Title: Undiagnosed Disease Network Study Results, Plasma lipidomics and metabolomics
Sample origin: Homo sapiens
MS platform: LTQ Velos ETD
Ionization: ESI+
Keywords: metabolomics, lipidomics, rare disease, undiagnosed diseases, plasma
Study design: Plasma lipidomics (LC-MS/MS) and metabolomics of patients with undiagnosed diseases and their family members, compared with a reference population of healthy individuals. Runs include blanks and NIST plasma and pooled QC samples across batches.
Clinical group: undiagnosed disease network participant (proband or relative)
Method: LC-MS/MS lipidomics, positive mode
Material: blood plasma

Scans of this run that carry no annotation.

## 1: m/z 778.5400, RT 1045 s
146.9819 ... 51 / 573.4881 ... 28 / 595.4702 ... 100 / 719.4622 ... 63 / 778.5363 ... 38

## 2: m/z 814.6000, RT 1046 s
627.5137 ... 11 / 628.5558 ... 17 / 629.5260 ... 100 / 755.4886 ... 5 / 756.5296 ... 23 / 814.6011 ... 4

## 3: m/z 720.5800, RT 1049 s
184.0118 ... 100 / 185.0148 ... 9 / 595.4381 ... 22 / 596.4360 ... 16 / 701.5034 ... 10 / 702.5154 ... 10

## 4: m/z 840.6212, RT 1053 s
655.5582 ... 20 / 780.5369 ... 7 / 781.5063 ... 14 / 782.5302 ... 100

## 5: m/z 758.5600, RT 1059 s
184.0215 ... 100 / 185.0222 ... 27 / 186.0239 ... 11

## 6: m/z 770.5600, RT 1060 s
183.9930 ... 100 / 184.9963 ... 27 / 186.0158 ... 10 / 646.4897 ... 4

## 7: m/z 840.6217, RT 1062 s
183.9566 ... 6 / 502.4141 ... 5 / 655.6385 ... 33 / 657.5071 ... 7 / 781.4592 ... 89 / 782.5284 ... 100 / 797.6376 ... 5 / 810.5536 ... 5 / 822.7859 ... 10 / 840.6109 ... 13

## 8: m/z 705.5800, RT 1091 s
184.0733 ... 100 / 185.0769 ... 27 / 186.0777 ... 11

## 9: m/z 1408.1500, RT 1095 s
703.4801 ... 91 / 704.4653 ... 100 / 705.4411 ... 21 / 885.8867 ... 5 / 886.5648 ... 50 / 887.4806 ... 73 / 888.4623 ... 19

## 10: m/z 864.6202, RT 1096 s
520.5013 ... 6 / 521.4874 ... 13 / 522.4787 ... 8 / 703.6940 ... 4 / 806.4664 ... 100 / 846.5059 ... 78

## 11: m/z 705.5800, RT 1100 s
184.0733 ... 100 / 185.0769 ... 27 / 186.0776 ... 11

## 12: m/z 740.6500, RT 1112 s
184.0312 ... 100 / 185.0152 ... 24 / 186.0357 ... 9 / 599.5850 ... 5 / 711.3225 ... 5 / 722.6805 ... 13

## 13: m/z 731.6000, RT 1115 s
184.0734 ... 100 / 185.0770 ... 25 / 186.0779 ... 10

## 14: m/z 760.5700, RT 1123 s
183.9851 ... 100 / 184.9818 ... 30 / 185.9694 ... 13 / 701.5076 ... 11

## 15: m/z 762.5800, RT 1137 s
184.0735 ... 100 / 185.0771 ... 43 / 186.0779 ... 46 / 187.0815 ... 10

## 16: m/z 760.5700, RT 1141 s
183.9653 ... 100 / 184.9719 ... 31 / 185.9774 ... 11

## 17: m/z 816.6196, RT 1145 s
184.0298 ... 5 / 631.5587 ... 45 / 675.4817 ... 17 / 757.4100 ... 9 / 758.6136 ... 100

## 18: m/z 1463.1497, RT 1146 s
705.4332 ... 54 / 758.4359 ... 100 / 772.4694 ... 7 / 941.4509 ... 82

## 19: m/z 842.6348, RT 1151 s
146.9818 ... 35 / 184.0733 ... 100 / 637.5189 ... 17 / 659.5009 ... 94 / 783.4951 ... 15

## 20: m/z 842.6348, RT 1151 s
659.4487 ... 14 / 783.4128 ... 100 / 784.5287 ... 24

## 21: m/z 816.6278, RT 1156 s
184.0288 ... 100 / 550.2968 ... 15 / 631.5698 ... 29 / 675.6017 ... 6 / 757.6125 ... 10 / 758.5814 ... 12

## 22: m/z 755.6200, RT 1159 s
184.0733 ... 100 / 185.0769 ... 24 / 186.0776 ... 10 / 755.6204 ... 5

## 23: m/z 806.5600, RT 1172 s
146.9818 ... 49 / 184.0734 ... 5 / 601.5196 ... 29 / 623.5014 ... 100 / 747.4936 ... 51 / 806.5671 ... 27

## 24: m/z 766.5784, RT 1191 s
183.9820 ... 26 / 625.4576 ... 100 / 706.4121 ... 15 / 707.4209 ... 13

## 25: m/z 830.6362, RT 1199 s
146.9820 ... 33 / 184.0736 ... 100 / 185.0772 ... 9 / 445.2701 ... 8 / 625.5210 ... 6 / 646.5535 ... 12 / 647.4868 ... 24 / 647.5636 ... 87 / 771.5592 ... 28

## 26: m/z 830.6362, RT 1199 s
183.8802 ... 5 / 504.2371 ... 6 / 647.4870 ... 10 / 770.5195 ... 9 / 771.4581 ... 100 / 772.5969 ... 20 / 790.5228 ... 6 / 794.5741 ... 5

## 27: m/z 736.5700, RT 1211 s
184.0734 ... 100 / 185.0770 ... 25 / 186.0777 ... 10

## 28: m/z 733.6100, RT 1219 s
183.9975 ... 100 / 185.0162 ... 29 / 186.0838 ... 9 / 715.6471 ... 15

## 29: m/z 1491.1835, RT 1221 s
731.4790 ... 55 / 760.4682 ... 82 / 774.5806 ... 9 / 943.5123 ... 100

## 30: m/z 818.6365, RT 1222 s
184.0140 ... 21 / 758.7849 ... 5 / 759.5001 ... 20 / 760.5377 ... 100

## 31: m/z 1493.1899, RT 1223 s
731.5510 ... 34 / 732.5483 ... 49 / 733.5867 ... 27 / 760.5612 ... 45 / 761.5474 ... 79 / 762.5602 ... 40 / 774.7225 ... 4 / 775.5388 ... 11 / 776.6643 ... 4 / 943.5841 ... 41 / 944.6018 ... 100 / 945.5924 ... 71

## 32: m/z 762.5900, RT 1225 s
184.0634 ... 100 / 185.0372 ... 29 / 186.0455 ... 10

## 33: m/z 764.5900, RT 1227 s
184.0734 ... 100 / 185.0770 ... 43 / 186.0778 ... 46 / 187.0813 ... 10

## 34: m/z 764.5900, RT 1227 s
183.9937 ... 100 / 185.0193 ... 50 / 185.9966 ... 59 / 186.9864 ... 14 / 623.6528 ... 4 / 636.8736 ... 12

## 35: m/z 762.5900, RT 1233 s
184.0678 ... 100 / 185.0481 ... 29 / 186.0675 ... 12

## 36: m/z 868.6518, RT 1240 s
809.5679 ... 12 / 810.4891 ... 100

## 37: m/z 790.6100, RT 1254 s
124.9999 ... 4 / 184.0734 ... 100 / 185.0771 ... 40 / 186.0778 ... 39 / 187.0812 ... 9

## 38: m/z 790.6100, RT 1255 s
184.0024 ... 100 / 184.9842 ... 38 / 185.9972 ... 35 / 187.0687 ... 8 / 747.4336 ... 4

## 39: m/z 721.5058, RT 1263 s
184.0531 ... 100 / 185.1005 ... 14 / 280.2890 ... 30 / 281.3362 ... 15 / 483.2766 ... 4 / 541.3625 ... 5 / 597.6121 ... 17 / 685.7974 ... 5 / 694.6077 ... 5 / 703.4467 ... 6 / 704.6342 ... 6

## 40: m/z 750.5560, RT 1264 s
146.9817 ... 28 / 184.0732 ... 100 / 185.0769 ... 23 / 186.0773 ... 9 / 387.2908 ... 4 / 604.5394 ... 8 / 625.5114 ... 4 / 626.5229 ... 14

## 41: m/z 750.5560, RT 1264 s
184.0271 ... 34 / 185.1054 ... 10 / 364.2045 ... 17 / 387.3469 ... 5 / 390.2838 ... 17 / 392.2526 ... 9 / 609.6291 ... 4 / 625.5500 ... 52 / 626.5084 ... 100 / 663.4241 ... 7 / 707.5391 ... 6 / 732.5149 ... 8

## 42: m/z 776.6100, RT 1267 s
183.9950 ... 100 / 184.9955 ... 26 / 186.0015 ... 8 / 385.1874 ... 24 / 387.2197 ... 5 / 390.1885 ... 14 / 392.2039 ... 71 / 652.5004 ... 5 / 733.3763 ... 5 / 758.5358 ... 14

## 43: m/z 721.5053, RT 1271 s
184.0732 ... 100 / 185.0768 ... 24 / 186.0777 ... 13

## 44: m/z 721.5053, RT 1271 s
183.9813 ... 100 / 184.9976 ... 22 / 185.9827 ... 20 / 480.2621 ... 7 / 481.2988 ... 4 / 597.5232 ... 9

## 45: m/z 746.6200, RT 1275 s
183.9946 ... 100 / 185.0105 ... 15 / 605.4874 ... 34 / 728.5692 ... 11

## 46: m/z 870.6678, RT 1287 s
811.6418 ... 16 / 812.5817 ... 100

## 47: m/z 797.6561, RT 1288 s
184.0303 ... 100 / 184.9496 ... 5 / 737.4445 ... 19 / 738.4757 ... 15 / 779.5807 ... 17

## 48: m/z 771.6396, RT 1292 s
183.9919 ... 100 / 711.4451 ... 18 / 712.4731 ... 6 / 753.5386 ... 14

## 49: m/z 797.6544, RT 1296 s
184.0512 ... 100 / 184.9230 ... 5 / 737.5279 ... 12 / 738.5895 ... 10 / 779.6505 ... 14

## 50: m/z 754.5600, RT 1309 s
361.2063 ... 16 / 362.2187 ... 27 / 363.2123 ... 18 / 392.2258 ... 68 / 393.2389 ... 100 / 394.2163 ... 55 / 613.4142 ... 4 / 736.4693 ... 30

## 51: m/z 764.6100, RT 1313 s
184.0053 ... 100 / 185.0186 ... 27 / 186.0107 ... 10

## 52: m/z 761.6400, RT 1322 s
184.0055 ... 100 / 184.9985 ... 27 / 186.0338 ... 12 / 743.6315 ... 21

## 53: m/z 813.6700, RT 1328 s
184.0183 ... 100 / 185.0195 ... 23 / 186.1009 ... 6 / 629.5330 ... 5 / 752.7298 ... 6 / 753.5264 ... 28 / 754.4963 ... 8 / 794.5576 ... 12 / 795.6322 ... 14

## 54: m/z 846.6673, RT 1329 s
661.5651 ... 28 / 705.5415 ... 5 / 786.8243 ... 4 / 787.6640 ... 20 / 788.5203 ... 100 / 816.5275 ... 6

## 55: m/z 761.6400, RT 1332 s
183.9907 ... 100 / 184.9980 ... 28 / 185.9803 ... 9 / 743.5556 ... 19

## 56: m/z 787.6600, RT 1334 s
184.0051 ... 100 / 184.9711 ... 22 / 186.1271 ... 9 / 769.6395 ... 19

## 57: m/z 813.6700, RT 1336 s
183.9900 ... 100 / 185.0092 ... 21 / 185.9685 ... 10 / 795.5900 ... 24

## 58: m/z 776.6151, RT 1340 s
184.0174 ... 100 / 414.2852 ... 6 / 635.5577 ... 9 / 650.5895 ... 6 / 651.5933 ... 63 / 652.5881 ... 27 / 653.5549 ... 6 / 733.4618 ... 74

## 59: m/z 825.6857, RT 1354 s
184.0198 ... 100 / 765.4917 ... 7 / 766.5315 ... 17 / 807.6444 ... 20

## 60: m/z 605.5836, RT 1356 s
299.2763 ... 73 / 300.2289 ... 4 / 346.3517 ... 66 / 569.6201 ... 5 / 570.5570 ... 85 / 588.4909 ... 100
